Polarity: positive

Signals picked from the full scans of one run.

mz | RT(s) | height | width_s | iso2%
319.193 | 354 | 8.7e3 | 3 | -
300.628 | 354 | 7.4e3 | 8 | -
513.295 | 354 | 6.8e3 | 4 | -
457.230 | 354 | 6.3e3 | 4 | -
532.278 | 354 | 6.0e3 | 4 | -
520.570 | 355 | 2.2e4 | 3 | -
184.073 | 355 | 1.5e4 | 2 | -
240.099 | 355 | 1.2e4 | 3 | -
321.623 | 355 | 1.2e4 | 3 | -
526.305 | 355 | 1.1e4 | 3 | -
621.277 | 355 | 7.3e3 | 2 | -
566.319 | 355 | 5.6e3 | 3 | -
272.159 | 355 | 5.4e3 | 2 | -
291.646 | 355 | 1.1e4 | 3 | -
621.284 | 355 | 7.2e3 | 4 | -
313.633 | 355 | 5.3e3 | 3 | -
215.092 | 356 | 5.8e3 | 23 | -
291.196 | 356 | 5.5e3 | 2 | -
379.198 | 356 | 5.2e3 | 3 | -
291.192 | 356 | 5.3e3 | 2 | -
440.275 | 356 | 1.9e4 | 3 | -
480.341 | 357 | 5.2e3 | 3 | -
184.002 | 357 | 1.1e4 | 4 | -
272.933 | 357 | 7.1e3 | 4 | -
144.981 | 357 | 6.4e3 | 74 | -
482.546 | 358 | 3.0e4 | 3 | -
566.275 | 358 | 2.1e4 | 3 | -
269.643 | 358 | 1.6e4 | 3 | -
302.613 | 358 | 1.2e4 | 3 | -
255.942 | 358 | 9.9e3 | 7 | -
583.266 | 358 | 7.0e3 | 3 | -
464.310 | 358 | 6.4e3 | 3 | -
398.325 | 358 | 5.8e3 | 4 | -
526.293 | 358 | 6.0e3 | 3 | -
303.649 | 359 | 1.8e4 | 2 | -
473.196 | 360 | 2.4e4 | 3 | -
258.623 | 360 | 1.6e4 | 3 | -
457.398 | 360 | 1.2e4 | 3 | -
460.279 | 360 | 1.1e4 | 4 | -
500.274 | 360 | 1.9e4 | 3 | -
337.272 | 360 | 1.4e4 | 4 | -
590.317 | 360 | 1.4e4 | 3 | -
478.517 | 360 | 5.5e3 | 2 | -
518.791 | 360 | 8.3e3 | 3 | -
386.326 | 360 | 6.7e3 | 4 | -
298.042 | 361 | 3.4e4 | 2 | -
198.938 | 361 | 1.7e4 | 1 | -
194.153 | 361 | 1.2e4 | 222 | -
273.952 | 361 | 7.6e3 | 2 | -
518.297 | 361 | 1.5e4 | 3 | -
281.645 | 361 | 1.3e4 | 4 | -
455.184 | 361 | 8.9e3 | 4 | -
566.322 | 361 | 3.6e4 | 3 | -
627.294 | 361 | 2.8e4 | 4 | 11
550.305 | 361 | 2.2e4 | 3 | -
531.323 | 361 | 2.2e4 | 3 | -
551.312 | 361 | 1.9e4 | 3 | -
798.978 | 361 | 1.9e4 | 2 | -
588.313 | 361 | 1.8e4 | 4 | -
279.948 | 361 | 1.8e4 | 3 | -
184.072 | 361 | 1.8e4 | 3 | -
522.140 | 361 | 1.4e4 | 2 | -
240.099 | 361 | 1.2e4 | 4 | -
542.743 | 361 | 1.2e4 | 2 | -
801.980 | 361 | 1.0e4 | 2 | -
582.299 | 361 | 9.0e3 | 3 | -
626.275 | 361 | 8.2e3 | 4 | -
558.789 | 361 | 6.7e3 | 3 | -
610.306 | 361 | 6.5e3 | 4 | -
548.303 | 361 | 6.3e3 | 2 | -
833.476 | 361 | 5.8e3 | 3 | -
316.608 | 361 | 5.6e3 | 4 | -
689.257 | 361 | 5.4e3 | 5 | -
287.632 | 361 | 5.2e3 | 4 | -
291.646 | 362 | 3.3e4 | 4 | -
313.635 | 362 | 2.1e4 | 4 | -
330.118 | 362 | 1.8e4 | 4 | -
319.194 | 362 | 1.4e4 | 4 | -
288.635 | 362 | 1.2e4 | 4 | -
459.353 | 362 | 1.0e4 | 4 | -
626.269 | 362 | 8.9e3 | 3 | -
589.782 | 362 | 8.3e3 | 3 | -
524.865 | 362 | 7.9e3 | 2 | -
619.259 | 362 | 6.9e3 | 4 | -
281.154 | 362 | 6.4e3 | 3 | -
643.261 | 362 | 6.2e3 | 3 | -
314.636 | 362 | 5.8e3 | 4 | -
280.321 | 362 | 5.5e3 | 3 | -
308.622 | 362 | 8.1e3 | 5 | -
327.077 | 362 | 5.2e3 | 4 | -
480.344 | 363 | 3.1e4 | 5 | -
367.243 | 363 | 6.9e3 | 2 | -
431.187 | 363 | 5.6e3 | 4 | -
259.648 | 364 | 7.3e3 | 2 | -
330.336 | 364 | 7.3e3 | 4 | -
369.349 | 364 | 5.4e3 | 36 | -
184.002 | 366 | 1.0e4 | 4 | -
703.571 | 366 | 8.0e3 | 24 | -
605.549 | 367 | 5.7e3 | 39 | -
253.649 | 367 | 1.5e4 | 3 | -
235.169 | 367 | 1.1e4 | 4 | -
490.326 | 367 | 7.3e3 | 3 | -
231.618 | 367 | 5.5e3 | 3 | -
255.945 | 367 | 9.5e3 | 3 | -
611.250 | 368 | 6.5e3 | 3 | -
252.640 | 368 | 5.5e3 | 3 | -
466.329 | 368 | 2.5e4 | 3 | -
393.257 | 368 | 6.5e3 | 2 | -
252.643 | 368 | 5.4e3 | 3 | -
246.626 | 369 | 1.2e4 | 4 | -
395.276 | 369 | 8.5e3 | 3 | -
393.261 | 369 | 7.0e3 | 3 | -
306.129 | 369 | 5.3e3 | 6 | -
530.320 | 369 | 1.8e4 | 4 | -
604.299 | 369 | 1.2e4 | 4 | -
455.294 | 369 | 9.9e3 | 3 | -
476.271 | 369 | 8.7e3 | 3 | -
571.355 | 369 | 6.6e3 | 4 | -
304.656 | 369 | 6.2e3 | 3 | -
492.236 | 369 | 5.5e3 | 3 | -
546.355 | 369 | 2.9e4 | 3 | -
570.353 | 369 | 2.4e4 | 3 | -
506.360 | 369 | 1.7e4 | 3 | -
568.337 | 369 | 9.0e3 | 3 | -
403.761 | 369 | 6.5e3 | 2 | -
292.657 | 369 | 6.4e3 | 3 | -
449.196 | 369 | 6.0e3 | 3 | -
292.653 | 370 | 6.5e3 | 2 | -
592.333 | 370 | 6.3e3 | 3 | -
279.233 | 370 | 3.9e4 | 2 | -
457.201 | 370 | 6.4e3 | 5 | -
618.249 | 370 | 6.0e3 | 3 | -
762.981 | 370 | 2.3e4 | 2 | -
259.658 | 370 | 1.8e4 | 3 | -
356.527 | 370 | 1.5e4 | 3 | -
527.313 | 370 | 1.2e4 | 3 | -
280.671 | 370 | 9.2e3 | 3 | -
797.476 | 370 | 8.5e3 | 3 | -
805.464 | 370 | 7.1e3 | 3 | -
354.230 | 370 | 7.0e3 | 4 | -
595.266 | 370 | 6.8e3 | 3 | -
599.439 | 370 | 6.7e3 | 2 | -
406.758 | 370 | 6.7e3 | 3 | -
336.219 | 370 | 4.1e4 | 4 | -
276.650 | 370 | 3.3e4 | 4 | -
497.965 | 370 | 2.6e4 | 3 | -
280.174 | 370 | 2.4e4 | 2 | -
507.324 | 370 | 2.4e4 | 2 | -
301.637 | 370 | 2.2e4 | 3 | -
564.315 | 370 | 2.1e4 | 4 | 25
991.668 | 370 | 2.0e4 | 2 | 16
295.193 | 370 | 1.9e4 | 3 | -
518.733 | 370 | 1.9e4 | 3 | -
549.306 | 370 | 9.2e3 | 3 | -
318.620 | 370 | 9.1e3 | 4 | -
374.187 | 370 | 7.3e3 | 3 | -
498.087 | 370 | 6.7e3 | 2 | -
524.300 | 370 | 6.4e3 | 3 | -
648.272 | 370 | 5.8e3 | 4 | -
484.278 | 370 | 5.7e3 | 4 | -
603.298 | 371 | 4.2e4 | 4 | -
502.346 | 371 | 1.3e4 | 4 | 74
557.798 | 371 | 1.1e4 | 3 | -
526.303 | 371 | 1.0e4 | 3 | -
765.978 | 371 | 6.9e3 | 2 | -
788.985 | 371 | 6.1e3 | 3 | -
565.784 | 371 | 5.7e3 | 3 | -
576.279 | 371 | 5.4e3 | 3 | 53
586.304 | 371 | 1.3e4 | 3 | -
318.118 | 371 | 9.2e3 | 4 | -
665.257 | 371 | 6.8e3 | 4 | -
404.753 | 371 | 7.6e3 | 2 | -
782.565 | 371 | 7.6e3 | 9 | -
359.175 | 372 | 6.1e3 | 3 | -
257.210 | 372 | 8.2e3 | 3 | -
197.172 | 373 | 1.5e4 | 249 | -
501.355 | 374 | 1.8e4 | 4 | -
115.962 | 374 | 7.2e3 | 136 | -
139.987 | 374 | 4.1e4 | 57 | -
124.086 | 374 | 3.5e4 | 81 | -
504.311 | 374 | 1.8e4 | 3 | -
303.230 | 374 | 1.3e4 | 4 | -
255.942 | 374 | 8.2e3 | 8 | -
91.505 | 374 | 6.2e3 | 48 | -
165.989 | 374 | 5.4e3 | 51 | -
98.960 | 375 | 1.1e4 | 60 | -
272.933 | 375 | 6.5e3 | 2 | -
103.955 | 375 | 6.4e3 | 88 | -
239.966 | 375 | 6.3e3 | 3 | -
99.512 | 375 | 5.5e3 | 15 | -
125.086 | 375 | 5.2e3 | 5 | -
90.506 | 375 | 1.5e4 | 47 | -
337.273 | 375 | 9.1e3 | 4 | -
371.264 | 375 | 7.2e3 | 21 | -
399.769 | 375 | 6.4e3 | 80 | -
369.348 | 375 | 5.4e3 | 8 | -
796.537 | 375 | 1.2e4 | 3 | 14
630.310 | 375 | 1.5e4 | 3 | -
334.630 | 375 | 8.6e3 | 3 | -
546.593 | 376 | 2.3e4 | 2 | -
284.668 | 376 | 8.8e3 | 3 | -
291.252 | 376 | 3.6e4 | 2 | -
336.309 | 376 | 3.5e4 | 2 | -
335.278 | 376 | 3.4e4 | 3 | -
247.125 | 376 | 1.5e4 | 3 | -
151.095 | 376 | 9.8e3 | 2 | -
380.336 | 376 | 9.1e3 | 3 | -
375.202 | 376 | 7.0e3 | 3 | -
165.104 | 376 | 5.3e3 | 2 | -
335.281 | 376 | 3.8e4 | 2 | -
757.471 | 376 | 1.3e4 | 4 | -
473.267 | 376 | 1.1e4 | 2 | -
454.679 | 376 | 1.0e4 | 1 | -
472.212 | 376 | 7.0e3 | 5 | -
603.296 | 377 | 1.7e4 | 2 | -
513.263 | 377 | 1.7e4 | 2 | -
366.336 | 377 | 1.4e4 | 2 | -
490.221 | 377 | 9.5e3 | 3 | -
282.277 | 377 | 8.1e3 | 3 | -
433.233 | 377 | 7.6e3 | 2 | -
505.279 | 377 | 6.1e3 | 2 | -
945.526 | 377 | 5.7e3 | 2 | -
597.282 | 377 | 4.1e4 | 3 | 5
713.445 | 377 | 3.6e4 | 3 | 9
540.319 | 377 | 2.6e4 | 2 | -
301.636 | 377 | 1.9e4 | 2 | -
766.982 | 377 | 1.7e4 | 2 | -
310.126 | 377 | 1.4e4 | 3 | -
797.978 | 377 | 1.0e4 | 6 | -
259.147 | 377 | 9.2e3 | 3 | -
767.482 | 377 | 7.4e3 | 1 | -
993.120 | 377 | 6.6e3 | 2 | -
586.307 | 377 | 6.6e3 | 4 | -
463.762 | 377 | 5.5e3 | 3 | -
486.299 | 377 | 2.0e4 | 2 | -
482.738 | 377 | 1.4e4 | 5 | -
534.790 | 377 | 1.4e4 | 5 | -
787.987 | 377 | 1.1e4 | 2 | -
752.943 | 377 | 9.1e3 | 2 | -
971.592 | 377 | 8.6e3 | 3 | 31
472.768 | 377 | 7.3e3 | 2 | -
558.299 | 377 | 7.2e3 | 6 | -
647.436 | 377 | 7.0e3 | 7 | -
290.176 | 377 | 5.8e3 | 6 | -
535.297 | 378 | 3.3e4 | 6 | -
564.315 | 378 | 2.4e4 | 6 | -
177.957 | 378 | 2.3e4 | 7 | -
297.147 | 378 | 1.4e4 | 5 | -
342.335 | 378 | 1.4e4 | 5 | -
805.465 | 378 | 1.2e4 | 6 | -
543.274 | 378 | 1.0e4 | 4 | -
289.679 | 378 | 9.5e3 | 4 | -
602.278 | 378 | 8.1e3 | 2 | -
296.055 | 378 | 7.3e3 | 5 | -
136.930 | 378 | 6.3e3 | 6 | -
729.418 | 378 | 6.0e3 | 4 | -
444.365 | 378 | 5.9e3 | 3 | -
981.631 | 378 | 5.5e3 | 2 | -
259.658 | 378 | 4.0e4 | 5 | -
485.777 | 378 | 1.7e4 | 4 | -
730.403 | 378 | 1.2e4 | 4 | -
517.813 | 378 | 1.2e4 | 4 | -
502.348 | 378 | 1.1e4 | 7 | -
148.532 | 378 | 8.8e3 | 6 | -
275.634 | 378 | 8.2e3 | 6 | -
296.060 | 378 | 7.9e3 | 5 | -
298.142 | 378 | 7.6e3 | 7 | -
516.646 | 378 | 7.2e3 | 4 | -
990.119 | 378 | 7.2e3 | 2 | -
525.301 | 378 | 3.8e4 | 4 | -
269.643 | 378 | 3.1e4 | 5 | -
502.214 | 378 | 3.1e4 | 2 | -
522.795 | 378 | 2.2e4 | 3 | -
351.536 | 378 | 1.1e4 | 5 | -
291.617 | 378 | 9.8e3 | 5 | -
336.218 | 378 | 9.5e3 | 4 | -
685.389 | 378 | 9.1e3 | 3 | -
770.953 | 378 | 8.5e3 | 3 | -
873.530 | 378 | 5.8e3 | 3 | -
267.943 | 379 | 4.2e4 | 4 | -
771.967 | 379 | 4.0e4 | 3 | -
478.554 | 379 | 3.1e4 | 3 | -
258.643 | 379 | 2.6e4 | 5 | -
516.047 | 379 | 2.5e4 | 3 | -
507.553 | 379 | 2.5e4 | 3 | -
763.614 | 379 | 1.8e4 | 2 | -
581.430 | 379 | 1.5e4 | 2 | -
926.519 | 379 | 1.4e4 | 4 | 16
268.318 | 379 | 1.2e4 | 5 | -
796.972 | 379 | 1.1e4 | 4 | -
641.364 | 379 | 1.1e4 | 3 | -
681.422 | 379 | 9.3e3 | 3 | -
336.223 | 379 | 8.3e3 | 5 | -
140.543 | 379 | 8.3e3 | 5 | -
200.973 | 379 | 6.4e3 | 5 | -
185.075 | 379 | 6.3e3 | 5 | -
872.854 | 379 | 6.0e3 | 2 | -
374.692 | 379 | 5.7e3 | 6 | -
517.313 | 379 | 3.8e4 | 4 | -
518.735 | 379 | 2.4e4 | 6 | -
521.640 | 379 | 1.7e4 | 4 | -
314.028 | 379 | 8.0e3 | 5 | -
539.289 | 379 | 6.1e3 | 2 | -
159.946 | 379 | 1.0e4 | 5 | -
997.678 | 380 | 1.1e4 | 5 | 27
603.411 | 380 | 5.6e3 | 7 | -
351.201 | 380 | 1.8e4 | 5 | -
768.507 | 380 | 1.2e4 | 3 | -
480.312 | 380 | 4.1e4 | 3 | -
526.803 | 380 | 4.0e4 | 5 | -
289.177 | 380 | 2.3e4 | 6 | -
535.792 | 380 | 5.3e3 | 3 | -
557.797 | 381 | 1.5e4 | 6 | -
374.188 | 381 | 1.3e4 | 6 | -
559.384 | 381 | 9.6e3 | 5 | -
289.675 | 381 | 8.4e3 | 4 | -
622.441 | 381 | 7.7e3 | 8 | -
566.295 | 381 | 7.3e3 | 5 | -
553.796 | 381 | 3.3e4 | 3 | -
765.979 | 381 | 3.0e4 | 6 | -
277.154 | 381 | 2.6e4 | 6 | -
240.099 | 381 | 1.8e4 | 6 | -
416.772 | 381 | 1.5e4 | 3 | -
565.784 | 381 | 1.3e4 | 6 | -
788.988 | 381 | 1.2e4 | 3 | -
768.008 | 381 | 1.2e4 | 3 | -
520.834 | 381 | 1.0e4 | 3 | -
557.291 | 381 | 6.9e3 | 6 | -
435.309 | 381 | 5.4e3 | 2 | -
784.962 | 381 | 5.3e3 | 5 | -
332.330 | 381 | 2.0e4 | 3 | -
522.771 | 381 | 1.5e4 | 2 | -
778.989 | 381 | 9.6e3 | 2 | -
365.202 | 381 | 9.5e3 | 3 | -
273.166 | 381 | 7.7e3 | 3 | -
564.775 | 381 | 7.1e3 | 6 | -
402.354 | 381 | 7.1e3 | 3 | -
541.326 | 381 | 5.8e3 | 3 | -
810.483 | 381 | 5.5e3 | 3 | -
602.273 | 381 | 7.8e3 | 8 | -
572.767 | 381 | 6.1e3 | 3 | -
495.319 | 381 | 5.7e3 | 3 | -
263.234 | 381 | 5.6e3 | 1 | -
530.313 | 381 | 5.2e3 | 3 | -
595.279 | 382 | 3.2e4 | 5 | -
560.310 | 382 | 1.1e4 | 1 | -
318.616 | 382 | 8.7e3 | 6 | -
566.801 | 382 | 6.5e3 | 2 | -
306.131 | 382 | 2.8e4 | 5 | -
471.330 | 382 | 2.7e4 | 4 | -
318.117 | 382 | 8.7e3 | 4 | -
560.413 | 382 | 8.1e3 | 5 | -
306.629 | 382 | 7.2e3 | 5 | -
399.250 | 382 | 2.7e4 | 3 | -
263.237 | 382 | 5.7e3 | 2 | -
509.286 | 382 | 5.4e3 | 4 | -
427.305 | 383 | 3.4e4 | 4 | -
611.250 | 383 | 3.3e4 | 5 | 7
421.232 | 383 | 2.8e4 | 3 | -
383.278 | 383 | 2.4e4 | 4 | -
603.297 | 383 | 1.7e4 | 3 | -
128.950 | 383 | 7.5e3 | 8 | -
472.360 | 383 | 2.8e4 | 4 | -
428.334 | 383 | 2.7e4 | 4 | -
271.154 | 383 | 1.1e4 | 3 | -
156.040 | 383 | 5.3e3 | 6 | -
465.258 | 383 | 5.2e3 | 3 | -
384.307 | 383 | 1.2e4 | 3 | -
123.039 | 383 | 9.0e3 | 6 | -
167.012 | 383 | 7.2e3 | 4 | -
356.277 | 383 | 5.4e3 | 4 | -
140.998 | 384 | 9.7e3 | 6 | -
112.977 | 384 | 8.3e3 | 6 | -
521.787 | 384 | 5.7e3 | 3 | -
124.086 | 384 | 2.6e4 | 5 | -
214.917 | 384 | 2.0e4 | 4 | -
81.520 | 384 | 1.9e4 | 5 | -
90.506 | 384 | 1.5e4 | 6 | -
317.207 | 384 | 1.3e4 | 3 | -
507.302 | 384 | 1.3e4 | 3 | -
143.995 | 384 | 1.0e4 | 4 | -
130.965 | 384 | 8.4e3 | 7 | -
303.232 | 384 | 6.7e3 | 4 | -
417.765 | 384 | 6.1e3 | 3 | -
327.249 | 384 | 5.8e3 | 4 | -
473.265 | 384 | 2.8e4 | 4 | -
337.274 | 384 | 2.4e4 | 3 | -
97.990 | 384 | 2.2e4 | 6 | -
158.026 | 384 | 2.1e4 | 6 | -
84.960 | 384 | 1.7e4 | 4 | -
142.976 | 384 | 1.7e4 | 5 | -
547.235 | 384 | 1.5e4 | 3 | -
110.008 | 384 | 1.0e4 | 5 | -
283.227 | 384 | 7.3e3 | 3 | -
115.963 | 384 | 6.5e3 | 7 | -
61.008 | 384 | 6.2e3 | 4 | -
91.504 | 384 | 6.1e3 | 6 | -
531.263 | 385 | 1.5e4 | 2 | -
170.097 | 385 | 9.8e3 | 3 | -
385.188 | 385 | 9.3e3 | 3 | -
